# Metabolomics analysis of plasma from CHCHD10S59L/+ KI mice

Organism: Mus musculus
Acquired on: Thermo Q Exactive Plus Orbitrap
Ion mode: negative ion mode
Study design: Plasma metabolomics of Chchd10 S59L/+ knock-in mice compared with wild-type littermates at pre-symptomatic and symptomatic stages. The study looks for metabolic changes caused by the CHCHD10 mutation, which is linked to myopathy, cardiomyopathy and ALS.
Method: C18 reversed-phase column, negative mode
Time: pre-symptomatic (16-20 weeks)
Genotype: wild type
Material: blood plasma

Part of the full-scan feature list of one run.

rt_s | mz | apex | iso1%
50 | 215.991 | 4.0e5 | -
50 | 265.995 | 3.5e5 | -
50 | 322.872 | 3.3e5 | -
50 | 373.907 | 3.3e5 | -
50 | 295.953 | 2.9e5 | -
50 | 91.027 | 2.7e5 | -
50 | 379.915 | 2.0e5 | -
50 | 434.012 | 1.9e5 | -
50 | 162.076 | 1.9e5 | -
50 | 133.050 | 1.9e5 | -
50 | 122.024 | 1.5e5 | -
51 | 99.924 | 8.8e5 | -
51 | 102.055 | 7.3e5 | -
51 | 265.021 | 6.9e5 | -
51 | 288.076 | 6.3e5 | -
51 | 108.011 | 6.2e5 | -
51 | 214.048 | 5.9e5 | -
51 | 346.988 | 5.9e5 | -
51 | 354.152 | 5.5e5 | -
51 | 79.956 | 5.4e5 | -
51 | 354.862 | 5.2e5 | -
51 | 470.009 | 3.7e5 | -
51 | 323.979 | 3.6e5 | -
51 | 384.852 | 3.1e5 | -
51 | 185.093 | 3.0e5 | -
51 | 72.008 | 2.8e5 | -
51 | 266.906 | 2.5e5 | -
51 | 125.003 | 2.5e5 | -
51 | 255.072 | 2.4e5 | -
51 | 186.938 | 2.2e5 | -
51 | 360.983 | 2.0e5 | -
51 | 142.050 | 1.8e5 | -
51 | 340.980 | 1.7e5 | -
51 | 491.991 | 1.5e5 | -
51 | 106.980 | 1.5e5 | -
51 | 116.071 | 1.5e5 | -
51 | 279.090 | 9.2e5 | -
51 | 259.940 | 8.6e5 | -
51 | 305.919 | 6.6e5 | -
51 | 354.073 | 6.0e5 | -
51 | 114.019 | 5.4e5 | -
51 | 311.927 | 5.3e5 | -
51 | 232.944 | 5.3e5 | -
51 | 173.092 | 5.1e5 | -
51 | 125.006 | 4.8e5 | -
51 | 368.878 | 3.5e5 | -
51 | 114.030 | 3.4e5 | -
51 | 340.125 | 3.0e5 | -
51 | 264.893 | 3.0e5 | -
51 | 353.157 | 2.7e5 | -
51 | 460.939 | 2.5e5 | -
51 | 485.983 | 2.5e5 | -
51 | 327.901 | 2.4e5 | -
51 | 385.954 | 1.8e5 | -
51 | 412.929 | 1.8e5 | -
51 | 484.965 | 1.5e5 | -
51 | 266.089 | 1.4e5 | -
51 | 389.133 | 1.4e5 | -
51 | 166.028 | 1.4e5 | -
51 | 282.880 | 1.3e5 | -
51 | 91.002 | 8.1e5 | -
51 | 409.905 | 6.6e5 | -
51 | 303.024 | 5.8e5 | -
51 | 345.021 | 4.1e5 | -
51 | 339.111 | 3.9e5 | -
51 | 360.995 | 3.4e5 | -
51 | 270.066 | 3.4e5 | -
51 | 422.983 | 3.1e5 | -
51 | 351.141 | 2.5e5 | -
51 | 315.011 | 2.3e5 | -
51 | 545.837 | 2.2e5 | -
51 | 296.992 | 1.9e5 | -
51 | 338.846 | 1.9e5 | -
51 | 182.043 | 1.9e5 | -
51 | 430.157 | 1.7e5 | -
51 | 444.966 | 1.5e5 | -
51 | 328.969 | 1.3e5 | -
52 | 284.916 | 8.7e5 | -
52 | 329.945 | 8.5e5 | -
52 | 424.032 | 8.2e5 | -
52 | 403.896 | 6.3e5 | -
52 | 369.122 | 5.0e5 | -
52 | 133.026 | 4.2e5 | -
52 | 425.879 | 4.1e5 | -
52 | 379.899 | 3.7e5 | -
52 | 182.056 | 3.5e5 | -
52 | 420.850 | 3.4e5 | -
52 | 180.033 | 3.2e5 | -
52 | 406.019 | 3.1e5 | -
52 | 547.170 | 3.1e5 | -
52 | 203.103 | 3.0e5 | -
52 | 393.930 | 2.9e5 | -
52 | 292.970 | 2.5e5 | -
52 | 414.962 | 2.0e5 | -
52 | 437.938 | 1.9e5 | -
52 | 477.877 | 1.9e5 | -
52 | 421.994 | 1.7e5 | -
52 | 292.995 | 1.5e5 | -
52 | 186.113 | 1.4e5 | -
52 | 196.072 | 6.0e5 | -
